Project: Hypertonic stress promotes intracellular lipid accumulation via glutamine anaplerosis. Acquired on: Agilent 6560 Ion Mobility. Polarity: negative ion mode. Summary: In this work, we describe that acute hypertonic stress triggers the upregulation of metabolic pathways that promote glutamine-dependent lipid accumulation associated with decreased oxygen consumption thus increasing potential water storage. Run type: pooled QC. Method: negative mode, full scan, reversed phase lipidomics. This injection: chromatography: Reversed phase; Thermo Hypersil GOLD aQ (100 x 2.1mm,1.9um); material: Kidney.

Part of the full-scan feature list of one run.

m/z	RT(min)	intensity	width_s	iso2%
244.9963	10.11	9.2e3	5	-
292.9990	10.11	8.6e3	82	-
862.5806	10.13	2.3e4	29	-
817.5025	10.13	1.7e4	20	-
846.5855	10.13	1.6e4	21	-
389.0081	10.13	1.0e4	9	-
347.0036	10.13	9.1e3	11	-
369.0338	10.13	7.8e3	13	-
417.0135	10.14	1.2e4	289	-
260.9976	10.14	8.5e3	27	-
367.0095	10.16	1.1e4	238	-
754.5039	10.17	7.9e3	9	-
299.0016	10.19	1.2e4	22	-
377.0100	10.19	1.1e4	101	-
720.4811	10.19	9.2e3	21	-
718.4754	10.21	1.5e4	22	-
487.0197	10.21	1.3e4	338	-
577.5187	10.21	7.8e3	17	-
879.5027	10.22	1.3e4	8	-
867.5182	10.22	8.6e3	10	-
369.0089	10.24	1.2e4	7	-
387.0158	10.24	1.1e4	206	-
844.5722	10.24	1.0e4	28	-
501.0219	10.26	1.1e4	75	-
427.0158	10.26	1.0e4	263	-
311.2955	10.27	2.4e4	8	-
411.0141	10.27	1.1e4	69	-
767.4881	10.27	9.8e3	23	-
251.0026	10.27	9.5e3	16	-
218.9883	10.27	7.7e3	9	-
313.0065	10.29	1.2e4	97	-
780.5180	10.29	1.1e4	29	-
209.0035	10.29	1.1e4	359	-
461.0190	10.29	1.0e4	220	-
219.0044	10.29	7.8e3	9	-
781.0431	10.29	7.8e3	16	-
291.0063	10.31	1.9e4	230	-
303.0044	10.31	1.0e4	55	-
845.0517	10.31	8.0e3	65	-
915.5984	10.32	1.9e4	8	-
1191.7697	10.32	1.5e4	9	-
843.5205	10.32	1.1e4	20	-
315.0074	10.32	9.4e3	26	-
305.0073	10.34	1.1e4	22	-
327.0013	10.34	8.6e3	18	-
649.0333	10.34	8.4e3	36	-
505.0189	10.36	1.2e4	189	-
421.0132	10.36	1.2e4	169	-
533.0240	10.36	1.1e4	353	-
255.0017	10.36	8.3e3	12	-
245.0026	10.37	1.1e4	8	-
609.0308	10.37	1.1e4	331	-
327.0062	10.37	1.1e4	9	-
549.0231	10.37	1.0e4	54	-
299.0028	10.37	1.0e4	10	-
425.0141	10.37	9.3e3	243	-
538.4918	10.37	9.0e3	13	-
859.0521	10.37	8.6e3	267	-
789.5456	10.37	7.9e3	59	-
247.0005	10.39	1.2e4	332	-
381.0085	10.39	1.1e4	120	-
413.0129	10.39	1.1e4	111	-
629.0311	10.39	1.1e4	323	-
254.9880	10.39	1.1e4	36	-
719.0405	10.39	1.0e4	334	-
186.9996	10.39	9.9e3	223	-
270.9989	10.39	9.6e3	18	-
212.9976	10.39	8.8e3	81	-
355.0137	10.41	1.6e4	188	-
242.9879	10.41	1.2e4	16	-
317.0047	10.41	1.2e4	156	-
737.0389	10.41	8.7e3	11	-
369.0342	10.41	7.8e3	11	-
391.0068	10.42	1.4e4	222	-
274.9985	10.44	1.1e4	77	-
521.4935	10.44	1.1e4	12	-
407.0106	10.44	1.1e4	162	-
557.0273	10.44	1.0e4	151	-
373.0108	10.46	1.7e4	351	-
515.0214	10.46	1.2e4	17	-
601.0294	10.46	1.1e4	56	-
798.5275	10.46	1.0e4	11	-
279.0033	10.46	9.5e3	95	-
720.4817	10.49	2.4e4	10	-
405.0150	10.49	1.6e4	285	-
273.0099	10.49	1.4e4	56	-
276.9965	10.49	1.4e4	86	-
369.0046	10.49	1.3e4	27	-
242.9911	10.49	1.2e4	10	-
561.0277	10.49	1.2e4	331	-
451.0165	10.49	1.2e4	54	-
263.0027	10.49	1.1e4	43	-
805.4900	10.49	1.0e4	31	-
762.5097	10.49	7.9e3	8	-
395.0104	10.51	1.2e4	91	-
435.0138	10.51	1.2e4	136	-
499.0196	10.51	1.1e4	336	-
385.0112	10.51	1.1e4	118	-
266.9996	10.51	1.0e4	48	-
764.5233	10.51	9.2e3	69	-
226.9966	10.52	1.5e4	212	-
363.3269	10.52	1.3e4	6	-
471.0163	10.52	1.1e4	140	-
729.0414	10.52	9.5e3	282	-
232.9852	10.52	7.8e3	88	-
336.9995	10.54	1.1e4	9	-
244.9965	10.54	9.1e3	8	-
423.0115	10.56	1.4e4	215	-
443.0166	10.56	1.1e4	145	-
351.0077	10.57	1.5e4	327	-
337.0104	10.57	1.1e4	15	-
252.9908	10.57	9.3e3	89	-
519.0230	10.59	1.2e4	166	-
257.0035	10.61	1.1e4	265	-
301.0057	10.62	1.4e4	273	-
678.4714	10.62	9.9e3	11	-
738.5080	10.62	8.2e3	13	-
283.0040	10.64	1.1e4	35	-
734.4830	10.66	1.4e4	16	-
666.5100	10.66	8.0e3	58	-
218.9882	10.67	9.0e3	37	-
564.4033	10.69	2.2e4	9	-
521.0233	10.69	9.6e3	147	-
822.5814	10.69	8.0e3	25	-
785.4596	10.69	7.7e3	4	-
650.4038	10.71	1.2e4	8	-
457.0167	10.71	9.8e3	95	-
680.4143	10.71	9.0e3	9	-
845.5871	10.72	1.1e4	8	-
463.0177	10.72	1.1e4	340	-
465.0183	10.74	1.4e4	323	-
289.0075	10.74	1.3e4	186	-
265.0092	10.74	9.6e3	43	-
262.9935	10.74	9.5e3	11	-
309.0005	10.76	1.6e4	95	-
254.9882	10.76	1.1e4	11	-
343.0086	10.76	9.6e3	9	-
649.0328	10.76	9.3e3	39	-
315.0101	10.76	9.2e3	9	-
220.9849	10.76	9.0e3	211	-
927.5370	10.77	1.2e4	31	-
707.0392	10.77	1.1e4	328	-
419.0143	10.77	1.1e4	59	-
489.0187	10.77	1.1e4	160	-
347.0090	10.77	9.1e3	12	-
307.0036	10.79	1.4e4	334	-
415.0154	10.79	1.3e4	351	-
379.0065	10.79	1.2e4	7	-
639.0347	10.79	1.0e4	328	-
875.0540	10.79	7.7e3	79	-
333.0098	10.81	1.3e4	172	-
483.0183	10.81	1.2e4	32	-
359.0035	10.81	1.2e4	106	-
449.0164	10.81	1.2e4	331	-
325.0024	10.81	1.2e4	197	-
327.0029	10.81	9.9e3	40	-
341.0053	10.82	1.7e4	284	-
269.0019	10.82	1.4e4	347	-
286.9992	10.82	1.4e4	96	-
387.0159	10.82	1.2e4	39	-
371.0102	10.82	1.2e4	153	-
321.0079	10.82	1.1e4	88	-
329.0057	10.82	1.1e4	210	-
531.0217	10.82	1.1e4	339	-
375.0069	10.82	1.1e4	139	-
335.0072	10.82	1.1e4	22	-
623.0325	10.82	1.0e4	332	-
507.0227	10.82	1.0e4	349	-
695.0366	10.82	1.0e4	321	-
427.0164	10.82	9.8e3	49	-
775.0445	10.82	9.8e3	320	-
315.0061	10.82	9.7e3	33	-
245.0019	10.82	9.6e3	15	-
567.0243	10.82	9.4e3	68	-
251.0032	10.82	8.5e3	17	-
259.0013	10.84	1.8e4	214	-
401.0101	10.84	1.4e4	325	-
383.0123	10.84	1.4e4	344	-
469.0201	10.84	1.3e4	321	-
445.0158	10.84	1.2e4	108	-
230.9878	10.84	1.2e4	118	-
345.0084	10.84	1.1e4	111	-
493.0219	10.84	1.1e4	328	-
595.0277	10.84	1.0e4	322	-
538.4920	10.84	7.7e3	22	-
323.0102	10.86	1.7e4	340	-
194.9897	10.86	1.6e4	91	-
236.9979	10.86	1.4e4	332	-
192.9909	10.86	1.3e4	133	-
244.9962	10.86	1.2e4	18	-
509.0228	10.86	1.1e4	209	-
305.0062	10.86	1.1e4	18	-
439.0141	10.86	1.1e4	204	-
627.0311	10.86	1.1e4	265	-
231.0040	10.86	1.0e4	85	-
295.0020	10.86	1.0e4	71	-
745.0408	10.86	9.4e3	325	-
223.0244	10.86	8.5e3	4	-
313.0783	10.87	2.6e4	8	-
165.0405	10.87	1.9e4	8	-
898.5601	10.87	1.8e4	8	-
242.9896	10.87	1.5e4	29	-
437.0179	10.87	1.3e4	257	-
363.0095	10.87	1.3e4	312	-
336.9999	10.87	1.2e4	12	-
162.9827	10.87	1.1e4	88	-
511.0239	10.87	1.1e4	55	-
625.0324	10.87	1.0e4	83	-
641.0337	10.87	9.9e3	262	-
409.0115	10.87	9.8e3	215	-
711.0390	10.87	9.7e3	336	-
219.0044	10.87	9.1e3	38	-
539.0252	10.87	9.0e3	180	-
643.0340	10.89	1.1e4	337	-
403.0137	10.89	1.1e4	14	-
599.0281	10.89	1.0e4	316	-
235.0004	10.89	9.2e3	64	-
829.0503	10.89	8.5e3	251	-
311.0051	10.89	7.8e3	43	-
241.0073	10.90	1.3e4	93	-
297.0015	10.90	1.1e4	63	-
754.5030	10.90	1.1e4	8	-
303.0061	10.90	1.1e4	11	-
343.0057	10.90	1.0e4	107	-
393.0111	10.90	9.9e3	123	-
207.0044	10.90	7.7e3	58	-
286.9941	10.92	1.2e4	9	-
224.9988	10.92	1.2e4	302	-
453.0153	10.92	1.1e4	182	-
263.0024	10.92	1.0e4	18	-
180.9907	10.92	9.5e3	224	-
867.0534	10.92	8.8e3	320	-
222.9990	10.92	8.7e3	214	-
319.0029	10.94	1.6e4	182	-
369.0028	10.94	1.2e4	20	-
419.0158	10.94	1.2e4	21	-
273.0090	10.94	1.1e4	10	-
299.0025	10.94	1.1e4	12	-
377.0094	10.94	1.1e4	36	-
361.0096	10.94	1.1e4	123	-
369.0338	10.94	8.5e3	14	-
357.0050	10.95	1.5e4	229	-
281.0000	10.95	1.5e4	176	-
1173.7598	10.95	1.4e4	7	-
477.0214	10.95	1.2e4	15	-
353.0086	10.95	1.2e4	192	-
273.0124	10.95	1.2e4	16	-
242.9875	10.95	1.2e4	10	-
529.0247	10.95	1.2e4	349	-
563.0249	10.95	1.1e4	298	-
485.0178	10.95	9.9e3	324	-
679.5326	10.95	9.6e3	6	-
243.0044	10.95	8.2e3	9	-
583.0290	10.97	1.1e4	288	-
254.9880	10.97	1.1e4	7	-
387.0122	10.97	1.1e4	12	-
303.0020	10.97	1.1e4	19	-
228.9910	10.97	8.5e3	89	-
650.4041	10.99	2.0e4	7	-
339.0074	10.99	1.7e4	324	-
680.4143	10.99	1.6e4	8	-
433.0143	10.99	1.4e4	44	-
331.0032	10.99	1.3e4	85	-
677.0351	10.99	1.2e4	325	-
282.9992	10.99	9.8e3	10	-
787.0462	10.99	9.3e3	237	-
885.0543	10.99	7.9e3	324	-
455.0161	11.00	1.5e4	279	-
615.0308	11.00	1.1e4	320	-
495.0205	11.00	1.1e4	333	-
739.0424	11.00	1.0e4	315	-
457.0198	11.00	9.1e3	8	-
810.5171	11.00	9.0e3	5	-
821.0489	11.00	9.0e3	321	-
717.0437	11.00	8.8e3	7	-
681.0374	11.00	8.8e3	45	-
233.0042	11.00	8.2e3	87	-
905.0561	11.00	7.8e3	321	-
547.0247	11.02	1.3e4	323	-
467.0166	11.02	1.1e4	329	-
337.0076	11.02	1.0e4	7	-
523.0222	11.02	1.0e4	132	-
703.0401	11.02	9.7e3	262	-
425.0139	11.02	9.6e3	27	-
216.9915	11.02	9.1e3	91	-
757.0473	11.02	8.7e3	7	-
827.0501	11.02	8.4e3	150	-
349.0079	11.04	1.1e4	224	-
597.0285	11.04	1.1e4	109	-
317.0018	11.04	1.1e4	10	-
441.0125	11.04	1.1e4	145	-
593.0301	11.04	1.0e4	325	-
451.0172	11.04	1.0e4	11	-
589.0299	11.04	9.7e3	303	-
809.0477	11.04	8.3e3	31	-
693.0374	11.05	1.1e4	320	-
587.0278	11.05	1.0e4	57	-
659.0345	11.05	1.0e4	327	-
741.0412	11.05	9.9e3	330	-
793.0467	11.05	8.7e3	245	-
683.0373	11.07	1.0e4	319	-
609.5433	11.12	2.5e4	13	-
474.2855	11.14	2.3e4	15	-
538.3947	11.14	2.3e4	5	-
651.5560	11.14	2.2e4	11	-
864.5945	11.14	2.1e4	8	-
565.5188	11.14	2.0e4	18	-
608.5669	11.14	1.7e4	10	-
523.4719	11.14	1.5e4	11	-
692.4643	11.14	1.5e4	7	-
553.4831	11.14	1.5e4	12	-
511.3983	11.14	1.5e4	10	-
551.4673	11.14	1.4e4	10	-
539.3952	11.14	1.4e4	7	-
447.2226	11.14	1.3e4	9	-
1211.7539	11.14	1.3e4	4	-
383.2798	11.14	1.3e4	9	-
568.2627	11.14	1.2e4	8	-
523.5057	11.14	1.2e4	10	-
355.2853	11.14	1.2e4	10	-
483.3675	11.14	1.2e4	9	-
570.2795	11.14	1.1e4	7	-
567.4958	11.14	1.1e4	7	-
467.4097	11.14	1.1e4	10	-
559.3086	11.14	1.0e4	9	-
535.5075	11.14	1.0e4	7	-
327.2539	11.14	1.0e4	9	-
411.3476	11.14	1.0e4	9	-
586.2764	11.14	1.0e4	6	-
271.1908	11.14	9.9e3	90	-
511.4346	11.14	9.8e3	11	-
469.3518	11.14	9.2e3	7	-
139.0070	11.15	2.6e4	12	-
679.5846	11.15	2.4e4	11	68
705.4699	11.15	2.3e4	7	-
717.4711	11.15	2.2e4	9	-
593.5144	11.15	2.2e4	11	-
144.9919	11.15	2.2e4	53	-
185.0816	11.15	2.1e4	9	-
489.2720	11.15	2.1e4	11	-
145.0506	11.15	2.0e4	9	-
581.5131	11.15	2.0e4	11	-
751.6263	11.15	1.9e4	5	-
780.5178	11.15	1.8e4	7	-
623.5566	11.15	1.7e4	11	-
807.6625	11.15	1.6e4	10	91
507.2774	11.15	1.5e4	6	-
777.6524	11.15	1.4e4	8	-
137.0606	11.15	1.4e4	5	-
481.4270	11.15	1.4e4	12	-
445.2431	11.15	1.4e4	10	-
639.5562	11.15	1.4e4	10	-
533.2829	11.15	1.4e4	7	-
475.2551	11.15	1.3e4	9	-
641.3421	11.15	1.3e4	8	-
549.3258	11.15	1.3e4	9	-
503.2466	11.15	1.3e4	9	-
725.5886	11.15	1.3e4	5	-
614.3130	11.15	1.3e4	7	-
657.3498	11.15	1.2e4	6	-
661.5760	11.15	1.2e4	6	-
711.5946	11.15	1.2e4	8	-
529.2995	11.15	1.2e4	8	-
749.3915	11.15	1.2e4	4	-
830.4749	11.15	1.2e4	5	-
285.2068	11.15	1.2e4	19	-
539.4668	11.15	1.2e4	8	-
556.2661	11.15	1.2e4	6	-
677.3565	11.15	1.2e4	8	-
599.3142	11.15	1.2e4	7	-
621.3276	11.15	1.2e4	8	-
649.3464	11.15	1.1e4	6	-
615.3155	11.15	1.1e4	8	-
630.3116	11.15	1.1e4	7	-
517.2999	11.15	1.1e4	7	-
849.7132	11.15	1.1e4	7	-
679.3645	11.15	1.1e4	6	-
691.3608	11.15	1.1e4	7	-
581.5455	11.15	1.1e4	8	-
733.3855	11.15	1.1e4	6	-
605.2990	11.15	1.1e4	6	-
610.3065	11.15	1.1e4	8	-
693.3610	11.15	1.1e4	6	-
750.6321	11.15	1.0e4	6	-
473.2377	11.15	1.0e4	9	-
731.3844	11.15	1.0e4	6	-
703.3617	11.15	1.0e4	6	-
471.2585	11.15	1.0e4	9	-
839.6566	11.15	1.0e4	6	-
369.2641	11.15	1.0e4	8	-
508.4814	11.15	1.0e4	9	-
315.1445	11.15	9.8e3	14	-
487.2872	11.15	9.8e3	6	-
574.2778	11.15	9.2e3	6	-
654.3260	11.15	9.1e3	6	-
511.3247	11.17	2.4e4	7	-
813.4840	11.17	2.1e4	8	-
740.4737	11.17	1.9e4	5	-
869.5176	11.17	1.9e4	9	-
707.6044	11.17	1.8e4	7	-
